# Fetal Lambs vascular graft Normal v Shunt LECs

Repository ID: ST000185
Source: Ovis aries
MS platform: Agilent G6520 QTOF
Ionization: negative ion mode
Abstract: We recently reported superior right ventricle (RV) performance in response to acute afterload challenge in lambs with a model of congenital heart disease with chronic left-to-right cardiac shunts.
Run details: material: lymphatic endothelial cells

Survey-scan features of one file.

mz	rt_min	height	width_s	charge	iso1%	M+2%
166.018	4.81	3.6e3	15	-	-	-
201.118	4.81	1.9e3	47	-	-	-
144.066	4.81	1.3e3	17	-	-	-
336.249	4.83	1.8e3	19	-	-	-
361.098	4.83	1.3e3	36	-	-	-
340.099	4.84	1.8e3	22	-	-	-
130.085	4.86	4.6e3	20	-	-	-
147.055	4.86	3.8e3	11	-	-	-
192.998	4.86	3.6e3	6	-	-	-
222.032	4.86	1.8e3	18	-	-	-
615.229	4.86	1.5e3	10	-	-	-
359.118	4.86	1.3e3	30	-	-	-
233.094	4.89	2.0e3	11	-	-	-
130.055	4.91	3.3e3	20	-	-	-
370.107	4.91	2.1e3	36	1	34	-
242.176	4.91	1.7e3	19	-	-	-
121.031	4.93	2.2e3	45	-	-	-
284.267	4.93	1.3e3	38	-	-	-
178.051	4.94	2.3e3	19	-	-	-
187.119	4.94	2.1e3	11	-	-	-
202.988	4.94	1.4e3	12	-	-	-
147.051	4.96	2.9e3	11	-	-	-
244.968	4.96	2.0e3	7	-	-	-
172.957	4.96	1.5e3	41	-	-	-
187.122	4.98	1.8e3	18	-	-	-
222.029	4.98	1.4e3	14	-	-	-
227.202	4.98	1.3e3	14	-	-	-
225.063	4.99	3.9e3	63	-	-	-
152.043	4.99	2.4e3	28	-	-	-
241.026	4.99	1.8e3	12	-	-	-
171.135	5.01	2.4e3	23	-	-	-
129.090	5.01	1.7e3	19	-	-	-
217.119	5.01	1.6e3	26	-	-	-
171.006	5.01	1.4e3	25	-	-	-
192.995	5.03	3.8e3	21	-	-	-
183.047	5.03	3.0e3	28	-	-	-
302.097	5.03	1.3e3	13	-	-	-
201.113	5.04	1.5e3	11	-	-	-
188.943	5.04	1.3e3	17	-	-	-
202.044	5.09	1.8e3	15	-	-	-
316.115	5.09	1.8e3	40	-	-	-
289.057	5.09	1.7e3	8	-	-	-
326.052	5.14	2.6e3	9	-	-	-
263.045	5.14	2.0e3	8	-	-	-
163.999	5.14	1.4e3	12	-	-	-
414.069	5.16	2.2e3	11	-	-	-
327.057	5.16	1.5e3	10	-	-	-
392.088	5.18	2.5e3	8	-	-	-
131.080	5.18	2.2e3	28	-	-	-
242.079	5.19	1.7e3	34	-	-	-
286.978	5.19	1.7e3	4	-	-	-
381.108	5.19	1.6e3	11	-	-	-
193.066	5.19	1.6e3	15	-	-	-
466.124	5.19	1.5e3	8	-	-	-
300.990	5.19	1.4e3	8	-	-	-
79.958	5.19	1.4e3	11	-	-	-
417.999	5.21	4.6e3	6	-	-	-
564.996	5.21	2.3e3	6	-	-	-
543.012	5.21	1.9e3	6	-	-	-
377.086	5.21	1.5e3	6	-	-	-
439.053	5.21	1.4e3	9	-	-	-
300.994	5.21	1.4e3	19	-	-	-
328.962	5.23	3.1e3	4	-	-	-
386.919	5.23	2.5e3	3	-	-	-
237.014	5.23	1.8e3	9	-	-	-
533.917	5.23	1.8e3	6	-	-	-
325.029	5.23	1.4e3	10	-	-	-
444.882	5.23	1.3e3	5	-	-	-
497.009	5.23	1.3e3	5	-	-	-
217.015	5.24	3.1e3	4	-	-	-
350.017	5.24	3.1e3	7	-	-	-
407.974	5.24	2.0e3	7	-	-	-
352.016	5.24	1.8e3	4	-	-	-
238.023	5.24	1.4e3	11	-	-	-
252.902	5.24	1.3e3	76	-	-	-
261.056	5.26	1.5e3	22	-	-	-
225.002	5.28	3.0e3	18	-	-	-
182.964	5.28	1.9e3	28	-	-	-
235.019	5.29	3.8e3	6	-	-	-
118.051	5.29	3.5e3	17	-	-	-
303.048	5.29	2.2e3	8	-	-	-
136.872	5.29	1.6e3	44	-	-	-
232.968	5.29	1.4e3	6	-	-	-
313.114	5.31	4.3e3	12	-	-	-
866.006	5.31	3.6e3	43	-	-	-
128.036	5.31	3.5e3	23	-	-	-
284.120	5.31	1.7e3	10	-	-	-
138.869	5.31	1.6e3	22	-	-	-
181.069	5.31	1.5e3	8	-	-	-
236.021	5.33	3.8e3	8	-	-	-
191.995	5.33	3.3e3	10	-	-	-
174.029	5.33	2.9e3	25	-	-	-
178.977	5.33	1.9e3	27	-	-	-
284.124	5.33	1.8e3	9	-	-	-
256.092	5.33	1.7e3	10	-	-	-
254.900	5.33	1.6e3	17	-	-	-
317.034	5.33	1.5e3	9	-	-	-
260.978	5.33	1.4e3	11	-	-	-
207.066	5.34	2.5e3	15	-	-	-
246.982	5.34	1.9e3	19	-	-	-
386.936	5.34	1.8e3	5	-	-	-
130.086	5.34	1.4e3	6	-	-	-
459.055	5.36	2.8e3	6	-	-	-
331.048	5.36	2.5e3	14	-	-	-
413.030	5.36	2.4e3	7	-	-	-
396.967	5.36	2.0e3	7	-	-	-
399.034	5.36	1.9e3	17	-	-	-
370.017	5.36	1.9e3	21	-	-	-
314.969	5.36	1.6e3	12	-	-	-
214.049	5.36	1.4e3	12	-	-	-
252.943	5.36	1.3e3	9	-	-	-
181.009	5.38	2.5e3	36	-	-	-
506.975	5.38	1.4e3	6	-	-	-
222.935	5.38	1.4e3	18	-	-	-
176.993	5.38	1.4e3	35	-	-	-
534.018	5.38	1.3e3	7	-	-	-
112.985	5.39	3.4e3	15	-	-	-
328.982	5.39	2.6e3	13	-	-	-
330.999	5.39	2.4e3	10	-	-	-
156.027	5.39	1.9e3	19	-	-	-
454.929	5.39	1.6e3	10	-	-	-
392.077	5.39	1.5e3	11	-	-	-
194.989	5.39	1.4e3	15	-	-	-
196.058	5.39	1.3e3	12	-	-	-
377.065	5.41	3.6e3	16	-	-	-
217.019	5.41	3.4e3	7	-	-	-
276.993	5.41	3.2e3	13	-	-	-
374.015	5.41	2.8e3	19	-	-	-
541.065	5.41	2.6e3	11	-	-	-
386.944	5.41	2.5e3	7	-	-	-
334.954	5.41	2.4e3	11	-	-	-
637.078	5.41	2.2e3	9	-	-	-
104.954	5.41	2.2e3	52	-	-	-
435.017	5.41	2.1e3	13	-	-	-
599.011	5.41	1.4e3	8	-	-	-
591.987	5.41	1.4e3	15	-	-	-
996.017	5.43	3.3e3	11	-	-	-
866.016	5.43	3.2e3	7	-	-	-
416.955	5.43	2.7e3	20	-	-	-
538.028	5.43	2.2e3	11	-	-	-
517.018	5.43	2.1e3	4	-	-	-
691.995	5.43	2.0e3	7	-	-	-
556.921	5.43	1.8e3	12	-	-	-
375.005	5.43	1.7e3	6	-	-	-
807.975	5.43	1.6e3	11	-	-	-
840.914	5.43	1.6e3	8	-	-	-
533.008	5.43	1.4e3	9	-	-	-
577.015	5.43	1.4e3	8	-	-	-
252.948	5.43	1.3e3	10	-	-	-
523.003	5.44	4.1e3	24	-	-	-
432.967	5.44	4.1e3	27	-	-	-
410.984	5.44	3.4e3	29	-	-	-
605.003	5.44	3.2e3	22	1	59	-
334.950	5.44	2.3e3	18	-	-	-
560.974	5.44	2.1e3	11	-	-	-
672.980	5.44	1.9e3	6	-	-	-
1031.983	5.44	1.7e3	12	-	-	-
623.070	5.44	1.7e3	8	-	-	-
924.882	5.44	1.4e3	9	-	-	-
900.873	5.44	1.4e3	8	-	-	-
60.017	5.44	1.4e3	6	-	-	-
389.009	5.46	3.2e3	8	-	-	-
514.968	5.46	3.0e3	31	-	-	-
656.992	5.46	2.8e3	12	-	-	-
498.957	5.46	2.7e3	9	-	-	-
184.960	5.46	2.3e3	44	-	-	-
734.932	5.46	2.3e3	10	-	-	-
738.981	5.46	2.2e3	7	-	-	-
268.961	5.46	2.0e3	14	-	-	-
369.022	5.46	1.9e3	8	-	-	-
452.024	5.46	1.7e3	8	-	-	-
500.955	5.46	1.5e3	5	-	-	-
958.905	5.46	1.4e3	10	-	-	-
334.050	5.46	1.3e3	15	-	-	-
449.030	5.48	3.8e3	18	-	-	-
586.948	5.48	3.7e3	8	-	-	-
555.080	5.48	3.7e3	10	-	-	-
367.029	5.48	3.6e3	10	-	-	-
531.034	5.48	3.1e3	11	-	-	-
538.021	5.48	2.5e3	12	-	-	-
128.003	5.48	2.3e3	12	-	-	-
596.969	5.48	2.3e3	10	-	-	-
396.971	5.48	2.0e3	6	-	-	-
706.979	5.48	1.9e3	10	-	-	-
672.963	5.48	1.6e3	13	-	-	-
794.886	5.48	1.6e3	8	-	-	-
798.939	5.48	1.6e3	4	-	-	-
260.981	5.48	1.4e3	14	-	-	-
595.985	5.48	1.3e3	7	-	-	-
539.010	5.48	1.3e3	8	-	-	-
994.897	5.48	1.3e3	8	-	-	-
936.889	5.48	1.3e3	8	-	-	-
470.033	5.49	4.5e3	29	-	-	-
580.963	5.49	2.7e3	20	-	-	-
285.024	5.49	2.3e3	13	-	-	-
678.940	5.49	2.1e3	10	-	-	-
613.026	5.49	2.0e3	9	-	-	-
590.990	5.49	2.0e3	15	-	-	-
464.887	5.49	1.6e3	6	-	-	-
474.912	5.49	1.5e3	17	-	-	-
946.895	5.49	1.4e3	9	-	-	-
696.953	5.49	1.3e3	17	-	-	-
482.915	5.49	1.3e3	10	-	-	-
652.936	5.51	3.3e3	11	-	-	-
263.023	5.51	3.1e3	9	-	-	-
628.898	5.51	2.1e3	6	-	-	-
342.962	5.51	1.8e3	8	-	-	-
686.861	5.51	1.6e3	7	-	-	-
842.888	5.51	1.4e3	10	-	-	-
244.916	5.51	1.4e3	6	-	-	-
864.930	5.51	1.4e3	10	-	-	-
676.970	5.53	4.5e3	10	-	-	-
253.031	5.53	3.4e3	14	-	-	-
509.005	5.53	3.0e3	9	-	-	-
956.963	5.53	2.5e3	10	-	-	-
816.907	5.53	1.8e3	5	-	-	-
878.909	5.53	1.7e3	7	-	-	-
378.949	5.53	1.4e3	8	-	-	-
402.036	5.53	1.3e3	24	-	-	-
170.043	5.54	4.3e3	45	-	-	-
193.000	5.54	3.8e3	19	-	-	-
668.943	5.54	3.3e3	10	-	-	-
326.920	5.54	2.7e3	14	-	-	-
424.965	5.54	2.1e3	11	-	-	-
716.929	5.54	1.5e3	8	-	-	-
517.015	5.54	1.4e3	6	-	-	-
490.925	5.56	2.9e3	51	-	-	-
750.935	5.56	2.7e3	11	-	-	-
143.021	5.56	2.2e3	39	-	-	-
706.962	5.56	2.1e3	5	-	-	-
854.885	5.56	1.8e3	11	-	-	-
716.045	5.56	1.5e3	15	-	-	-
888.880	5.56	1.5e3	5	-	-	-
748.944	5.58	2.6e3	12	-	-	-
712.895	5.58	1.8e3	13	-	-	-
900.856	5.58	1.3e3	4	-	-	-
1030.020	5.59	2.5e3	18	-	-	-
852.850	5.59	1.5e3	11	-	-	-
914.865	5.59	1.4e3	10	-	-	-
828.826	5.59	1.4e3	9	-	-	-
403.003	5.61	4.1e3	18	-	-	-
581.043	5.61	3.4e3	15	-	-	-
527.993	5.61	2.2e3	28	-	-	-
880.979	5.61	1.8e3	18	-	-	-
866.859	5.61	1.8e3	7	-	-	-
852.828	5.61	1.7e3	7	-	-	-
832.900	5.61	1.7e3	6	-	-	-
460.942	5.61	1.7e3	8	-	-	-
670.956	5.61	1.6e3	16	-	-	-
196.059	5.61	1.5e3	24	-	-	-
157.012	5.63	4.3e3	37	-	-	-
956.948	5.63	2.5e3	15	-	-	-
546.887	5.63	2.3e3	50	-	-	-
596.970	5.63	2.2e3	9	-	-	-
830.902	5.63	2.2e3	9	-	-	-
180.063	5.63	2.2e3	37	-	-	-
678.966	5.63	1.9e3	9	-	-	-
268.957	5.63	1.8e3	42	-	-	-
224.022	5.63	1.7e3	9	-	-	-
876.822	5.63	1.3e3	7	-	-	-
339.077	5.63	1.3e3	17	-	-	-
488.927	5.64	4.4e3	46	-	-	-
324.921	5.64	4.4e3	63	-	-	-
406.924	5.64	4.3e3	58	-	-	-
200.972	5.64	2.5e3	56	-	-	-
172.029	5.64	2.1e3	34	-	-	-
416.053	5.64	2.0e3	26	-	-	-
156.029	5.64	1.8e3	8	-	-	-
609.994	5.64	1.7e3	13	-	-	-
868.844	5.64	1.5e3	7	-	-	-
422.847	5.64	1.5e3	9	-	-	-
588.964	5.64	1.4e3	10	-	-	-
972.793	5.64	1.3e3	9	-	-	-
595.002	5.68	4.8e3	9	-	-	-
324.964	5.68	4.6e3	9	-	-	-
157.054	5.68	4.3e3	9	-	-	-
345.054	5.68	4.0e3	9	-	-	-
253.075	5.68	3.9e3	9	-	-	-
175.085	5.68	3.7e3	9	-	-	-
676.999	5.68	3.3e3	9	-	-	-
206.055	5.68	3.0e3	9	-	-	-
393.033	5.68	2.9e3	9	-	-	-
146.107	5.68	2.6e3	9	-	-	-
548.915	5.68	2.5e3	9	-	-	-
143.063	5.68	2.4e3	9	-	-	-
386.981	5.68	2.4e3	8	-	-	-
704.877	5.68	2.1e3	9	-	-	-
538.051	5.68	1.9e3	9	-	-	-
416.092	5.68	1.8e3	9	-	-	-
418.080	5.68	1.8e3	9	-	-	-
311.031	5.68	1.8e3	9	-	-	-
128.077	5.68	1.6e3	9	-	-	-
185.004	5.68	1.5e3	9	-	-	-
445.987	5.69	2.6e3	35	-	-	-
392.991	5.69	2.4e3	39	-	-	-
750.906	5.69	2.2e3	10	-	-	-
242.918	5.69	2.1e3	14	-	-	-
691.986	5.69	2.0e3	7	-	-	-
866.840	5.69	1.8e3	9	-	-	-
296.929	5.69	1.7e3	6	-	-	-
498.056	5.69	1.5e3	18	-	-	-
745.039	5.69	1.3e3	8	-	-	-
570.930	5.71	4.0e3	41	-	-	-
784.856	5.71	2.8e3	13	-	-	-
808.881	5.71	2.5e3	17	-	-	-
654.925	5.71	2.3e3	21	-	-	-
282.252	5.71	1.7e3	33	-	-	-
362.897	5.71	1.3e3	20	-	-	-
102.995	5.73	4.4e3	9	-	-	-
488.964	5.73	4.1e3	9	-	-	-
321.012	5.73	2.8e3	31	-	-	-
174.975	5.73	2.5e3	9	-	-	-
546.922	5.73	2.5e3	8	-	-	-
300.921	5.73	2.5e3	9	-	-	-
172.071	5.73	2.2e3	8	-	-	-
818.807	5.73	1.9e3	7	-	-	-
269.130	5.73	1.8e3	9	-	-	-
768.852	5.73	1.6e3	11	-	-	-
844.811	5.73	1.6e3	7	-	-	-
898.836	5.73	1.5e3	9	-	-	-
236.928	5.73	1.5e3	8	-	-	-
243.009	5.74	4.1e3	9	-	-	-
245.009	5.74	2.5e3	9	-	-	-
201.016	5.74	2.4e3	9	-	-	-
736.820	5.74	2.2e3	8	-	-	-
96.960	5.74	2.1e3	9	-	-	-
208.888	5.74	2.1e3	9	-	-	-
736.942	5.74	1.9e3	9	-	-	-
842.822	5.74	1.9e3	10	-	-	-
762.832	5.74	1.8e3	8	-	-	-
692.003	5.74	1.7e3	8	-	-	-
146.042	5.74	1.6e3	9	-	-	-
143.149	5.74	1.6e3	9	-	-	-
181.052	5.74	1.5e3	9	-	-	-
783.028	5.74	1.5e3	5	-	-	-
254.944	5.74	1.5e3	9	-	-	-
807.984	5.74	1.4e3	43	-	-	-
452.056	5.74	1.3e3	8	-	-	-
253.029	5.76	3.5e3	21	-	-	-
983.985	5.76	2.3e3	11	-	-	-
182.045	5.76	1.9e3	36	-	-	-
368.949	5.76	1.8e3	14	-	-	-
914.843	5.76	1.4e3	7	-	-	-
644.892	5.78	3.9e3	23	-	-	-
217.009	5.78	3.7e3	15	-	-	-
244.965	5.78	2.7e3	52	-	-	-
466.880	5.78	2.4e3	62	-	-	-
782.849	5.78	2.2e3	10	-	-	-
157.124	5.78	2.0e3	94	-	-	-
832.855	5.78	1.4e3	4	-	-	-
970.797	5.78	1.4e3	7	-	-	-
736.917	5.78	1.3e3	6	-	-	-
585.950	5.78	1.3e3	10	-	-	-
734.926	5.78	1.3e3	16	-	-	-
258.974	5.79	4.7e3	9	-	-	-
263.077	5.79	4.2e3	9	-	-	-
232.934	5.79	3.8e3	9	-	-	-
267.117	5.79	3.8e3	9	-	-	-
234.931	5.79	3.6e3	9	-	-	-
279.276	5.79	3.4e3	9	-	-	-
536.894	5.79	3.4e3	8	-	-	-
760.821	5.79	3.4e3	11	-	-	-
236.064	5.79	2.9e3	9	-	-	-
707.011	5.79	1.7e3	8	-	-	-
174.931	5.83	3.2e3	64	-	-	-
302.874	5.83	2.4e3	6	-	-	-
628.870	5.83	2.2e3	8	-	-	-
604.838	5.83	1.6e3	20	-	-	-
908.051	5.83	1.6e3	66	-	-	-
822.770	5.83	1.4e3	9	-	-	-
345.010	5.84	2.6e3	15	-	-	-
630.880	5.84	2.6e3	27	-	-	-
572.922	5.84	2.3e3	20	-	-	-
482.904	5.84	2.3e3	12	-	-	-
762.809	5.84	2.0e3	11	-	-	-
524.837	5.84	2.0e3	52	-	-	-
582.792	5.84	1.6e3	9	-	-	-
840.805	5.84	1.4e3	5	-	-	-
449.027	5.84	1.4e3	15	-	-	-
828.782	5.84	1.4e3	9	-	-	-
1176.231	5.84	1.4e3	29	-	-	-
652.927	5.86	2.5e3	17	-	-	-
548.882	5.86	2.4e3	31	-	-	-
207.063	5.86	2.2e3	8	-	-	-
254.900	5.86	1.3e3	11	-	-	-
794.792	5.88	1.4e3	9	-	-	-
734.795	5.89	2.0e3	11	-	-	-
702.851	5.91	3.9e3	18	-	-	-
680.809	5.91	2.7e3	26	-	-	-
610.982	5.91	2.1e3	17	-	-	-
682.810	5.91	1.7e3	10	-	-	-
126.005	5.91	1.5e3	37	-	-	-
339.942	5.91	1.5e3	35	-	-	-
844.764	5.91	1.4e3	10	-	-	-
445.178	5.91	1.3e3	10	-	-	-
580.794	5.91	1.3e3	30	-	-	-
236.021	5.93	3.8e3	24	-	-	-
200.054	5.93	3.1e3	31	-	-	-
540.850	5.93	2.9e3	42	-	-	-
622.843	5.93	2.6e3	7	-	-	-
